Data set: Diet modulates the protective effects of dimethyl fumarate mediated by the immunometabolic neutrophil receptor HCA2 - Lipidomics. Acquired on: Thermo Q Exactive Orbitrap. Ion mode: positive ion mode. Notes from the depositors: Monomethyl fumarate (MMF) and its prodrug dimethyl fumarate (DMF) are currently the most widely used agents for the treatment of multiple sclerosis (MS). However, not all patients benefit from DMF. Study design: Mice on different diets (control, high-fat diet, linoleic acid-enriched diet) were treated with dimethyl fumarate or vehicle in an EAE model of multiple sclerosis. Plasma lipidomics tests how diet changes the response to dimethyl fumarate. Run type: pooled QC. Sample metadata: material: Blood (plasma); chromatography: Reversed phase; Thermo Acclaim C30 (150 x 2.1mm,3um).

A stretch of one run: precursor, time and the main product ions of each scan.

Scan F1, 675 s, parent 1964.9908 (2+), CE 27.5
# m/z (Th),rel. int. (%)
524.3759,2
786.6031,100
787.6066,34
788.6077,3
800.6187,5
808.5835,2
809.6007,2
1572.2030,21
1573.2050,16
1574.1631,2
1601.7494,2
2991.5029,2
3496.4568,2
3657.7197,2

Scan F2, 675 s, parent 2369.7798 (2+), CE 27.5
# m/z (Th),rel. int. (%)
603.5378,9
625.5182,47
626.5218,15
749.5119,48
750.5170,16
786.6019,35
787.6055,12
800.6196,7
808.5853,100
809.5882,37
810.5918,6
1572.1901,8
1594.1937,16
1595.1716,9

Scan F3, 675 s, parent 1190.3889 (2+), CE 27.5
# m/z (Th),rel. int. (%)
184.0740,100
185.0764,4
397.8601,3
502.3345,7
603.5394,7
625.5180,26
626.5225,8
689.2018,3
749.5107,17
750.5168,4
786.6097,7
808.5834,22
809.5914,7
1048.6593,3

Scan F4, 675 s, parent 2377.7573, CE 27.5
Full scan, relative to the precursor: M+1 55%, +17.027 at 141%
# m/z (Th),rel. int. (%)
184.0741,100
198.0888,19
502.3325,16
603.5323,11
625.5167,17
626.5288,10
749.5167,16
781.9384,10
786.6133,15
808.5859,15
1198.8756,12
1742.2432,12
1751.8055,10
2089.0369,11

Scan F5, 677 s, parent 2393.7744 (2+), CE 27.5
# m/z (Th),rel. int. (%)
603.5343,14
625.5195,56
626.5226,21
649.5204,14
749.5116,53
750.5148,22
773.5211,10
808.5853,100
809.5903,45
810.5930,8
832.5858,17
833.5911,6
1594.1722,6
1595.1721,6

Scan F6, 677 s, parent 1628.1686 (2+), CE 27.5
# m/z (Th),rel. int. (%)
603.5403,18
604.5403,5
625.4174,3
625.5173,74
626.5228,23
633.7928,4
749.5125,63
750.5146,22
778.2580,4
808.5843,100
809.5883,39
810.6073,5
1594.1823,5
1595.1971,4

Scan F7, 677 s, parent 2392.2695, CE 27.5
# m/z (Th),rel. int. (%)
184.0742,28
198.0901,16
603.5400,18
625.5184,100
626.5255,26
627.5402,8
649.5233,17
749.5142,50
750.5166,11
808.5853,77
809.5939,17
832.5848,12
1796.5970,9
1803.3440,9

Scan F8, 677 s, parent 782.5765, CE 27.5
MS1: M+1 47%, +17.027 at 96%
# m/z (Th),rel. int. (%)
86.0966,7
91.9483,4
91.9548,3
146.9822,11
184.0740,100
577.5204,3
599.5025,5

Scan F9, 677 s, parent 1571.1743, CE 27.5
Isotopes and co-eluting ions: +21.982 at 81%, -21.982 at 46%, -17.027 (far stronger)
# m/z (Th),rel. int. (%)
125.0000,2
146.9819,2
184.0739,100
185.0775,1
198.0887,2
625.5233,2
749.5151,1
786.5984,5

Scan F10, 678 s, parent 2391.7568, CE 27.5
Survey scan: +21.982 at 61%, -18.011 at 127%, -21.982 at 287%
# m/z (Th),rel. int. (%)
184.0743,55
198.0890,24
256.4042,9
447.1756,13
603.5458,23
625.5187,100
626.5246,22
749.5128,65
750.5220,23
808.5864,60
809.5860,17
1529.4325,15
2113.6462,17
2225.9614,16

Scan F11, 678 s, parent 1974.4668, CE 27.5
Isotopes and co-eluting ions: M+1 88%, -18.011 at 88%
# m/z (Th),rel. int. (%)
146.9823,51
184.0741,64
198.0891,13
546.4754,13
579.7157,13
625.5174,100
626.5200,21
723.4963,21
749.5199,54
750.5164,19
778.4464,15
808.5833,66
1473.7560,19
1512.1635,18

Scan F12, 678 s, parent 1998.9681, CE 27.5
# m/z (Th),rel. int. (%)
146.9815,47
184.0736,49
198.0889,21
503.3319,25
603.5347,27
625.5172,100
626.5250,21
649.5239,31
730.4382,17
749.5137,54
808.5858,81
809.5917,23
940.2684,16
1915.2101,17

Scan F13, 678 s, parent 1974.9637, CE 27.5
# m/z (Th),rel. int. (%)
146.9822,56
184.0737,51
507.6792,12
599.5039,26
603.5371,24
604.5396,13
625.5187,100
626.5200,31
749.5098,61
750.5175,28
808.5816,70
809.5900,27
814.5492,12
941.0099,12

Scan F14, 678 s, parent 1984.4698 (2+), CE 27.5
# m/z (Th),rel. int. (%)
502.3310,72
506.3626,46
603.5385,50
625.5166,37
626.5154,56
690.4917,42
747.3690,42
749.5073,83
787.6018,48
808.5837,87
809.5934,76
869.3936,41
1198.3870,100
1198.8817,88

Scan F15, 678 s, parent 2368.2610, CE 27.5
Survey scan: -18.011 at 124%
# m/z (Th),rel. int. (%)
184.0739,95
198.0887,16
603.5392,23
604.5449,12
625.5201,100
626.5220,35
749.5110,69
750.5196,26
808.5862,76
809.5916,29
1287.9113,11
1512.2080,10
2232.3010,11
2269.4993,11

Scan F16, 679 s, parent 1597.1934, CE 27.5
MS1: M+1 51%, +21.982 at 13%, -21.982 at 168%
# m/z (Th),rel. int. (%)
146.9822,20
184.0739,100
185.0773,5
603.5361,6
604.5398,5
625.5180,20
626.5213,19
627.5248,9
749.5111,10
750.5153,10
751.5212,6
808.5846,7
809.5881,8
810.5929,7

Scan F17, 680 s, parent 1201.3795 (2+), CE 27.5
# m/z (Th),rel. int. (%)
198.0893,3
443.2570,1
465.2380,4
524.3130,1
603.5368,25
604.5406,8
625.5184,100
626.5215,29
749.5114,69
750.5137,21
800.6187,1
808.5849,80
809.5880,25
810.5828,1

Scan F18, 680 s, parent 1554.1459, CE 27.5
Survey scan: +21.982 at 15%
# m/z (Th),rel. int. (%)
125.0002,3
184.0739,100
786.6021,5

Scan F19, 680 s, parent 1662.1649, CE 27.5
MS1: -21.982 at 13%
# m/z (Th),rel. int. (%)
146.9822,51
198.0895,6
507.6529,8
507.7227,6
603.5367,24
604.5412,17
625.5201,100
626.5204,44
749.5109,56
750.5203,28
808.5869,68
809.5900,36
1322.3337,6
1393.7540,6

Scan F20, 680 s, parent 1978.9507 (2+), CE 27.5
# m/z (Th),rel. int. (%)
603.5377,14
604.5417,6
625.5189,70
626.5223,24
749.5120,64
750.5146,25
751.5193,7
786.5997,27
787.6058,15
800.6197,7
808.5848,100
809.5888,49
810.5909,11
812.5235,7

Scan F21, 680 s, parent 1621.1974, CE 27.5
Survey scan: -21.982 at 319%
# m/z (Th),rel. int. (%)
146.9823,49
184.0740,100
534.9084,11
603.5334,11
604.5409,12
608.4561,10
625.5186,33
626.5243,27
651.5316,15
749.5151,27
750.5184,11
808.5839,12
834.5919,11
1281.1709,11

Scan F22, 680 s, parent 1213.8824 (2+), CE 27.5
# m/z (Th),rel. int. (%)
507.7959,15
603.5422,15
625.5178,100
626.5247,36
627.5354,12
649.5214,58
650.5236,20
749.5090,67
750.5147,14
773.5096,31
774.5176,12
808.5868,77
809.5948,25
832.5897,33

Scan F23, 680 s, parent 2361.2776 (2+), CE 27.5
# m/z (Th),rel. int. (%)
507.9149,15
526.8171,15
625.5220,56
626.5252,33
749.5109,41
750.5024,17
786.6047,70
787.6085,41
808.5857,100
809.5874,51
1696.5846,19
2704.0520,21
3148.7402,22
3779.1777,23

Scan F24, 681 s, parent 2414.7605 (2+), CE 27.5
# m/z (Th),rel. int. (%)
365.9273,6
397.2573,7
577.2220,7
603.5362,12
625.5181,71
626.5230,22
749.5133,63
750.5143,20
808.5853,100
809.5885,38
810.5956,10
1950.5978,8
2000.5056,8

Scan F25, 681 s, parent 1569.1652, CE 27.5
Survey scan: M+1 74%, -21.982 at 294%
# m/z (Th),rel. int. (%)
146.9817,49
165.7487,8
167.3140,9
184.0740,100
248.5111,11
517.2878,13
577.5330,15
599.5080,20
625.5212,50
626.5274,27
646.6065,13
724.5167,15
783.5730,19
808.5823,23

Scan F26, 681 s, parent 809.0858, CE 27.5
# m/z (Th),rel. int. (%)
81.0701,4
86.0966,35
91.9480,4
91.9545,4
95.0858,3
109.1015,3
123.1171,2
146.9822,100
184.0738,5
465.2389,3
603.5366,19
625.5180,47
626.5261,5
749.5107,9

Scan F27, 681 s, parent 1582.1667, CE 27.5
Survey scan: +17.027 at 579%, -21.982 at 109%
# m/z (Th),rel. int. (%)
146.9820,63
184.0739,100
185.0775,9
312.0626,10
372.4273,9
372.7679,11
603.1681,12
603.5346,18
604.5347,12
625.5182,85
626.5231,26
671.7745,11
749.5146,32
808.5889,43

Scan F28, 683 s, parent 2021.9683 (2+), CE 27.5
# m/z (Th),rel. int. (%)
603.5369,15
625.5176,62
626.5206,24
749.5115,59
750.5153,19
751.5252,3
800.6231,3
808.5848,100
809.5887,38
810.5950,7
969.1821,3
1594.1777,7
1595.1954,8
2748.3689,4

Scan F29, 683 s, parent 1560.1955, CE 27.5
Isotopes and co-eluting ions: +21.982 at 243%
# m/z (Th),rel. int. (%)
124.4562,3
125.0007,3
140.1485,3
154.2532,3
156.1579,3
184.0739,100
230.8475,4
231.1592,4
241.3307,4
241.9886,3
402.5901,4
469.4144,4
625.5204,8

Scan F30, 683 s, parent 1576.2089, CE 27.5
# m/z (Th),rel. int. (%)
124.9997,2
146.9824,18
184.0739,100
184.0977,1
185.0775,19
186.0784,7
198.0901,2
603.5372,10
625.5180,35
626.5248,2
749.5122,21
788.6111,2
808.5851,16
1068.5801,2

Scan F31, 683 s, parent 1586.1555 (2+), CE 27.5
# m/z (Th),rel. int. (%)
502.3316,13
603.5361,14
625.5187,97
626.5223,45
749.5121,89
750.5163,36
786.6097,15
787.6127,9
808.5856,100
809.5870,56
810.5901,11
812.5229,11
2189.3281,8
3091.8562,9

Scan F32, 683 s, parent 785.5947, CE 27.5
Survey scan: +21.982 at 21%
# m/z (Th),rel. int. (%)
86.0967,5
91.9502,18
184.0739,100
185.0777,5
235.2799,2
242.0826,2
339.6581,3
397.0381,2
474.0117,2
629.6492,3
653.2538,2
727.3018,3
766.4537,3

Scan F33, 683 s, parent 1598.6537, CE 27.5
# m/z (Th),rel. int. (%)
125.0000,3
146.9822,16
184.0740,100
185.0773,5
603.5351,5
625.5178,19
626.5233,9
627.5245,7
749.5114,8
750.5055,4
751.5206,3
808.5849,7
809.5950,4
812.5197,3

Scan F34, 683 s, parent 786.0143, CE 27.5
# m/z (Th),rel. int. (%)
60.0812,1
86.0967,4
125.0003,1
184.0741,100

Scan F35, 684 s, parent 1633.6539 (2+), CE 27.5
# m/z (Th),rel. int. (%)
261.0336,23
297.4052,24
341.3052,26
510.1509,29
625.5225,100
627.5391,97
749.5204,66
808.5836,90
809.5819,44

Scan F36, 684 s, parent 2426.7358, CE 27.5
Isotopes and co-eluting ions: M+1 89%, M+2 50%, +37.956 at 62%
# m/z (Th),rel. int. (%)
251.1803,18
584.4360,26
603.5356,41
625.5182,100
626.5234,51
644.3976,22
686.4285,26
686.5478,25
749.5097,64
750.5189,34
808.5804,60
1344.6107,28

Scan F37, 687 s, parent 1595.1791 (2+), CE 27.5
# m/z (Th),rel. int. (%)
465.2380,2
603.5363,22
604.5393,11
625.5186,95
626.5217,54
627.5263,2
749.5120,69
750.5148,48
800.6243,2
801.6154,2
808.5849,100
809.5881,71
810.5881,3
1595.1886,4

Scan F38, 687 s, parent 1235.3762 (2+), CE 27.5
# m/z (Th),rel. int. (%)
198.0898,5
199.5754,2
247.4247,3
264.0116,3
603.5370,24
604.5421,7
625.5184,92
626.5214,22
749.5110,61
750.5142,21
808.5848,100
809.5860,23
1594.1854,5
2081.6440,4

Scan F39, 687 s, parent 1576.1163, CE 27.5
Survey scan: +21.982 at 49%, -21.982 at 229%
# m/z (Th),rel. int. (%)
146.9819,16
178.5236,3
184.0740,100
185.0773,15
186.0778,7
189.8139,3
603.5389,10
625.5158,36
636.8851,4
749.5157,21
808.5868,21
846.7488,5
989.3774,5
1244.7025,4

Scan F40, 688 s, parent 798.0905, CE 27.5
# m/z (Th),rel. int. (%)
86.0965,7
91.9469,2
91.9532,6
104.1071,1
125.0000,2
146.9821,2
184.0740,100
185.0776,9
583.9683,1

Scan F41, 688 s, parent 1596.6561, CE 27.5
# m/z (Th),rel. int. (%)
146.9822,50
184.0739,100
198.0892,6
603.5355,12
604.5396,13
625.5184,45
626.5223,53
627.5244,23
749.5120,24
750.5150,28
751.5162,11
808.5817,19
809.5897,25
810.5955,16

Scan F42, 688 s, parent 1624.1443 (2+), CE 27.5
# m/z (Th),rel. int. (%)
263.9621,17
365.4593,23
420.4653,19
504.3439,21
603.5370,36
625.5204,100
626.5250,35
749.5160,76
750.5247,39
808.5890,93
809.5931,45
1583.7678,28

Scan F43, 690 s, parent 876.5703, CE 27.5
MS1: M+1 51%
# m/z (Th),rel. int. (%)
71.0733,1
81.0699,2
86.0967,34
91.9496,3
95.0858,3
123.1174,1
146.9822,100
164.9922,2
465.2411,4
603.5374,22
625.5184,83
749.5121,37
808.4441,2
808.5848,25

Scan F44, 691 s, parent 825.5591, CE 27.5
# m/z (Th),rel. int. (%)
86.0967,7
91.9492,3
104.1079,1
162.9562,9
184.0740,100
185.0776,13
766.4744,1

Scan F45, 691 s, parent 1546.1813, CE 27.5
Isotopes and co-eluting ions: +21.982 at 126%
# m/z (Th),rel. int. (%)
125.0132,4
184.0740,100
222.8003,6
257.6328,7
338.1424,6
433.3624,7
455.6883,7
597.8730,7
625.5229,11
626.5234,9
750.5190,8
957.7586,8
984.0001,9
1343.5914,9

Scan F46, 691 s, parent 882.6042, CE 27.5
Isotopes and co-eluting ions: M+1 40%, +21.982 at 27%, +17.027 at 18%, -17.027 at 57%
# m/z (Th),rel. int. (%)
91.9488,100
91.9549,52
148.0234,22
161.9375,24
183.0437,24
309.2807,29
356.2141,24
374.2234,30
426.1912,28
630.7913,26
642.2941,26
644.3687,33

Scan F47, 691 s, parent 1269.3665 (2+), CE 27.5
# m/z (Th),rel. int. (%)
453.7841,16
470.3037,16
483.7040,16
499.1387,16
604.5433,19
625.5182,88
749.5093,77
808.5930,100

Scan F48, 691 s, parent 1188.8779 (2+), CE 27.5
# m/z (Th),rel. int. (%)
400.6967,19
413.4306,20
491.7016,20
577.5241,20
599.5041,37
625.5231,100
723.4951,24
749.5126,65
750.5206,21
808.5803,81
809.5984,30
810.7758,18
849.4264,20
1406.7649,28

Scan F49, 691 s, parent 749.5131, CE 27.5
# m/z (Th),rel. int. (%)
86.0968,4
91.9490,2
91.9550,2
104.1073,1
146.9822,9
152.1940,1
184.0740,100
185.0773,15
232.8930,1
625.5149,3
666.7122,1

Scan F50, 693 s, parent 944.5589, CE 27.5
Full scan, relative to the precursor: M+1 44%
# m/z (Th),rel. int. (%)
86.0966,31
91.9516,29
104.0907,5
146.9822,98
162.9071,6
211.8721,5
265.2583,7
603.5389,32
625.5185,100
749.5082,43
808.5828,42
879.0814,7

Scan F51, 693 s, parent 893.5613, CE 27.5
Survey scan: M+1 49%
# m/z (Th),rel. int. (%)
86.0966,38
91.9522,30
146.9822,100
273.7845,8
331.7882,8
366.1286,8
536.6746,9
603.5343,35
625.5175,100
710.5748,26
749.5122,50
770.2482,9
779.4080,11
808.5781,36

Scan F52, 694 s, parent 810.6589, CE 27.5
# m/z (Th),rel. int. (%)
86.0966,6
91.9526,1
125.0003,1
146.9822,6
184.0739,100
627.5242,3

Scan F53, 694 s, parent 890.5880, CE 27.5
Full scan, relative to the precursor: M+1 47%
# m/z (Th),rel. int. (%)
86.0968,48
91.9526,59
146.9822,100
184.0743,19
197.0552,13
485.9629,14
603.5352,30
625.5217,79
749.5040,54
751.2787,14
808.5772,21

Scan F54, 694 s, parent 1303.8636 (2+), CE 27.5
# m/z (Th),rel. int. (%)
210.5942,17
223.9791,17
248.5183,21
292.2958,18
625.5217,69
749.5097,56
808.5811,100
809.5928,29
974.6182,27
1150.0361,27
2010.5905,33

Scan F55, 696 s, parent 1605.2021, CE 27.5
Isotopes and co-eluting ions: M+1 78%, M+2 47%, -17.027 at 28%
# m/z (Th),rel. int. (%)
146.9820,92
184.0735,100
223.6039,30
580.5045,55
625.5163,96
675.5461,58
779.3719,55
1002.7772,49
1478.1434,60

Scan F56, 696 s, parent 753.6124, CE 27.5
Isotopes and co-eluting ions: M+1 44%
# m/z (Th),rel. int. (%)
67.0548,4
70.0103,3
81.0701,3
91.9487,8
91.9545,6
119.0861,3
184.0741,100
236.1312,3
389.3054,9
390.3089,16
396.8723,3

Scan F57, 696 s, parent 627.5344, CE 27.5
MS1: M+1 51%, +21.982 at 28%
# m/z (Th),rel. int. (%)
57.0704,49
67.9547,30
71.0862,43
80.9247,31
91.9527,100
95.0860,39
105.0708,50
169.1491,36
253.2734,39
328.6963,36
341.3069,62

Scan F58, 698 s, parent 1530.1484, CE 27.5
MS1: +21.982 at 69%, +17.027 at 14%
# m/z (Th),rel. int. (%)
125.0007,4
146.9835,2
153.0257,2
156.3539,2
184.0739,100
185.0775,5
629.2928,2
1090.4956,2
1102.1387,2

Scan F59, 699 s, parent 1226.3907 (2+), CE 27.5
# m/z (Th),rel. int. (%)
625.5168,100
626.5232,31
675.5350,97
676.5421,30
749.5112,85
799.5274,47
800.5342,32
808.5850,84
809.5978,32
841.6331,16
858.6038,44
962.6397,18
2051.3257,21
2093.3513,22

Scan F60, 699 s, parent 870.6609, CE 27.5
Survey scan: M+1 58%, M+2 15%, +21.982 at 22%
# m/z (Th),rel. int. (%)
86.0968,10
91.9491,7
91.9546,7
146.9822,13
184.0739,100
274.0001,4
279.1380,4
282.8158,4
316.1266,4
349.6896,4
478.7032,4
687.5311,11
719.5328,4
788.5150,5

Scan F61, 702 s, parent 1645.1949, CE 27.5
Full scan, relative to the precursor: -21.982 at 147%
# m/z (Th),rel. int. (%)
146.9823,65
603.5412,20
625.5201,67
626.5206,28
651.5372,21
675.5346,100
676.5355,52
749.5164,24
750.5174,16
799.5297,28
800.5347,19
808.5867,27
858.6036,28
859.6069,17

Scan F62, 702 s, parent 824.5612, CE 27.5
# m/z (Th),rel. int. (%)
60.0811,1
86.0967,4
124.9999,1
162.9563,1
184.0740,100
185.0776,5
186.0785,2

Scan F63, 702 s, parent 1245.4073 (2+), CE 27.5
# m/z (Th),rel. int. (%)
319.6680,25
428.5501,33
525.9025,31
675.5391,100
676.5318,41
682.5515,33
729.6904,35
799.5280,100
1066.1737,35

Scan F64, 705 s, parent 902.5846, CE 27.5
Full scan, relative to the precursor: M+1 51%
# m/z (Th),rel. int. (%)
86.0967,32
91.9534,10
95.0861,2
97.1012,2
146.9822,94
164.9931,2
491.2560,5
531.3792,2
629.5525,24
651.5346,100
775.3933,3
775.5266,40
809.3197,2
834.6012,28

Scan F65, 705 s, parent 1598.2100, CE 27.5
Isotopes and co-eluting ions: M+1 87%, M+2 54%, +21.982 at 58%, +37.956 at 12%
# m/z (Th),rel. int. (%)
124.9997,3
184.0739,100
403.4808,1
591.9184,1
786.6076,2
812.6253,2

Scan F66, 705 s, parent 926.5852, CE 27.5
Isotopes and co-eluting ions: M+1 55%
# m/z (Th),rel. int. (%)
75.0591,6
86.0966,24
89.0601,2
91.9532,13
113.0527,2
146.9823,34
256.2251,2
486.2351,2
506.3656,2
515.2532,2
653.5516,11
675.5342,100
799.5300,36
858.5995,18

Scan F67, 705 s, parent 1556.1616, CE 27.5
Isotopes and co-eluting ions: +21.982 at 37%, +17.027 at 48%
# m/z (Th),rel. int. (%)
116.1482,2
124.9999,3
146.9816,2
171.2210,2
171.4283,2
184.0739,100
188.3382,2
247.7429,2
247.8197,2
271.1546,3
301.2277,3
452.3473,3
507.4654,4
812.6221,7

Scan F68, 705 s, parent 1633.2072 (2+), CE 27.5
# m/z (Th),rel. int. (%)
613.5204,47
651.5359,100
652.5347,41
675.5369,79
676.5389,44
749.5132,34
775.5318,80
796.5839,50
799.5282,47
808.5811,38
834.6015,71
835.6018,45
858.5986,36
859.6063,48

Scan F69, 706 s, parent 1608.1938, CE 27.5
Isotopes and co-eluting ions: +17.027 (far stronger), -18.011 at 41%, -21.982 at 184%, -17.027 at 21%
# m/z (Th),rel. int. (%)
146.9825,50
184.0736,100
346.5778,9
471.9695,10
488.1849,8
613.5208,32
629.5568,12
651.5320,46
653.5281,10
737.5236,22
775.5264,16
796.5871,21
834.6012,21
981.9279,11

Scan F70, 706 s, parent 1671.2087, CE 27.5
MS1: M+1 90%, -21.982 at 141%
# m/z (Th),rel. int. (%)
146.9822,57
629.5526,15
651.5341,76
652.5371,35
653.5466,13
675.5341,100
676.5375,46
775.5266,30
776.5259,14
799.5261,44
800.5289,20
834.6014,25
858.5995,19
859.6042,16

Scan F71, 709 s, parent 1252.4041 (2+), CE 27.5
# m/z (Th),rel. int. (%)
629.5575,18
651.5349,100
652.5378,22
653.5563,6
675.5341,63
676.5399,23
775.5264,56
776.5325,11
799.5265,28
800.5330,12
834.6016,52
835.6029,14
858.5986,27
859.6030,9

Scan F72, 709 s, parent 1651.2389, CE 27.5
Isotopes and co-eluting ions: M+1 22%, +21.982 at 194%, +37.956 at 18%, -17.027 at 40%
# m/z (Th),rel. int. (%)
125.0002,4
146.9822,5
184.0739,100
185.0777,13
186.0781,3
198.0901,3
447.6074,2
651.5396,7
652.5408,3
675.5389,5
775.5275,3
837.6199,2
864.8146,2
1233.4119,2

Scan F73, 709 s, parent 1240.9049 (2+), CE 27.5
# m/z (Th),rel. int. (%)
625.5201,6
626.5239,6
629.5524,25
630.5552,6
651.5342,100
652.5366,35
675.5389,8
676.5389,9
750.5148,5
775.5262,63
776.5295,18
808.5926,7
834.6021,68
835.6026,24

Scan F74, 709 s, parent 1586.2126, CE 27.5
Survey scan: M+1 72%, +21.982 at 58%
# m/z (Th),rel. int. (%)
129.1048,2
146.9818,3
151.4984,2
151.6364,2
152.0363,2
152.9522,2
169.0868,2
184.0740,100
201.0708,2
265.9514,3
332.4202,3
349.1717,3

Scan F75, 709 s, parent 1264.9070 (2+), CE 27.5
# m/z (Th),rel. int. (%)
614.0330,7
629.5530,12
651.5386,45
652.5413,17
653.5560,12
675.5336,100
676.5367,29
775.5345,25
799.5275,62
800.5348,20
834.5991,28
835.6115,12
858.6031,51
859.6072,12

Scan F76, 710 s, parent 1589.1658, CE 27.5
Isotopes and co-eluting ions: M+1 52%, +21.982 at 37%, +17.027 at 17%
# m/z (Th),rel. int. (%)
125.0000,3
138.8749,1
141.4146,1
155.2142,1
184.0740,100
185.0769,5
273.6005,2
406.5092,2
626.1268,2
1302.8832,3
1559.9324,3

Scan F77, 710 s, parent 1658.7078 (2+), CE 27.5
# m/z (Th),rel. int. (%)
629.5497,16
651.5331,100
675.5346,73
676.5389,25
677.5444,15
775.5302,66
776.5286,18
799.5180,40
800.5300,24
834.5992,71
835.6156,20
858.6003,46
859.6005,18
2845.5078,17

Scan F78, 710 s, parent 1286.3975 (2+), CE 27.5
# m/z (Th),rel. int. (%)
651.5352,100
652.5372,24
675.5352,63
676.5373,13
775.5264,68
776.5380,17
799.5271,47
834.5991,75
835.6049,22
858.6062,36
930.4546,10
1202.2441,11
1428.6993,10
2327.7236,12

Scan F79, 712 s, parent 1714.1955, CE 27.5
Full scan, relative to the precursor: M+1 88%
# m/z (Th),rel. int. (%)
133.0654,7
133.5688,8
144.6532,7
146.9819,34
263.6951,10
415.3166,12
629.5532,24
651.5345,100
675.5464,18
725.9896,14
775.5296,55
834.5941,57
858.5970,16

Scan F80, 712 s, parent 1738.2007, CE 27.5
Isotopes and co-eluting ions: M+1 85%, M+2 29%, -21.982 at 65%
# m/z (Th),rel. int. (%)
146.9817,36
235.3795,20
295.8914,20
296.8179,20
350.3604,21
418.2572,21
626.7852,24
651.5380,100
675.5380,96
685.6451,24
775.5355,43
799.5336,50
858.6014,30
1622.4683,28

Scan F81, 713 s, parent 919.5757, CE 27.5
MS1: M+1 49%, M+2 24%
# m/z (Th),rel. int. (%)
86.0967,34
91.9511,91
146.9825,100
431.8339,14
459.1129,13
509.1452,13
537.5969,15
651.5331,89
676.5422,15
775.5230,51
801.3309,15
834.5966,22

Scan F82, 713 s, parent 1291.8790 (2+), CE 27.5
# m/z (Th),rel. int. (%)
216.3628,29
256.4957,41
309.3266,32
651.5353,84
652.5424,64
675.5419,100
1125.5770,46
1250.4753,59

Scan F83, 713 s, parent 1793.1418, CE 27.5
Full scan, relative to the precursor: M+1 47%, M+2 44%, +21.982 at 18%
# m/z (Th),rel. int. (%)
146.9815,85
198.1176,41
315.7564,47
364.8479,49
651.5406,74
675.5409,100
895.6500,82

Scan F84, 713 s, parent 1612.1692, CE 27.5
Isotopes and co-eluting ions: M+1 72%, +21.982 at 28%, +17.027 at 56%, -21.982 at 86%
# m/z (Th),rel. int. (%)
146.9819,13
184.0740,100
228.2624,5
279.2704,5
387.6323,6
544.0900,8
651.5395,14
652.5447,12
718.0444,8
776.5407,9
835.6164,7
1031.9197,7
1121.1764,8
1545.5605,9

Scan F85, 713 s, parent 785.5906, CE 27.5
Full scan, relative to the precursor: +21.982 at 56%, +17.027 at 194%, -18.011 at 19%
# m/z (Th),rel. int. (%)
65.9971,2
86.0970,4
91.9511,7
166.8448,2
184.0740,100
185.0777,11
466.3334,2
736.4672,2

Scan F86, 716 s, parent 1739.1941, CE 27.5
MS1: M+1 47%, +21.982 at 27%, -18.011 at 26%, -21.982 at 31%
# m/z (Th),rel. int. (%)
134.5647,21
146.9820,45
148.1561,22
182.2334,25
223.0856,29
230.4398,34
632.2667,39
651.5366,100
652.5414,39
675.5345,88
689.1408,43
834.6058,44

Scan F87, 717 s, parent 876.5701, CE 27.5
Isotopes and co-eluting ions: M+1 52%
# m/z (Th),rel. int. (%)
86.0966,41
91.9516,22
146.9822,100
182.9256,7
184.0746,6
226.1662,6
465.2408,6
603.5353,21
625.5203,85
737.6934,6
749.5096,42
779.3655,6
804.4351,6
808.5876,26

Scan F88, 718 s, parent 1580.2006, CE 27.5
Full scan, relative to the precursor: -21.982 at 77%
# m/z (Th),rel. int. (%)
146.9822,41
184.0751,32
228.7610,18
344.7074,19
397.2337,20
629.5543,27
651.5358,100
678.3903,21
709.5208,52
767.6998,26
768.5985,34
775.5320,45
834.6151,38
1004.3419,25

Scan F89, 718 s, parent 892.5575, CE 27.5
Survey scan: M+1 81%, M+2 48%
# m/z (Th),rel. int. (%)
79.0074,12
86.0967,36
91.9492,29
146.9820,100
224.8042,12
277.9919,12
288.1038,16
402.3738,12
550.9610,13
629.5491,15
651.5363,85
775.5234,45
834.5952,46
885.4188,14

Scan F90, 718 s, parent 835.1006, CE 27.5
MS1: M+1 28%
# m/z (Th),rel. int. (%)
71.0860,2
81.0704,3
86.0967,35
91.9491,5
95.0861,4
146.9823,100
184.0738,10
341.3056,4
491.2572,4
629.5542,16
651.4239,3
651.5345,63
652.5335,7
775.5289,10

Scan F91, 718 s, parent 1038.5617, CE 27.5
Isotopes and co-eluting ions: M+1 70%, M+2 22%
# m/z (Th),rel. int. (%)
86.0968,21
91.9481,40
91.9547,42
146.9823,38
158.1404,10
199.7847,11
398.3255,12
452.8068,12
457.9930,12
629.5528,19
651.5345,100
669.9629,11
775.5256,37
834.5933,43
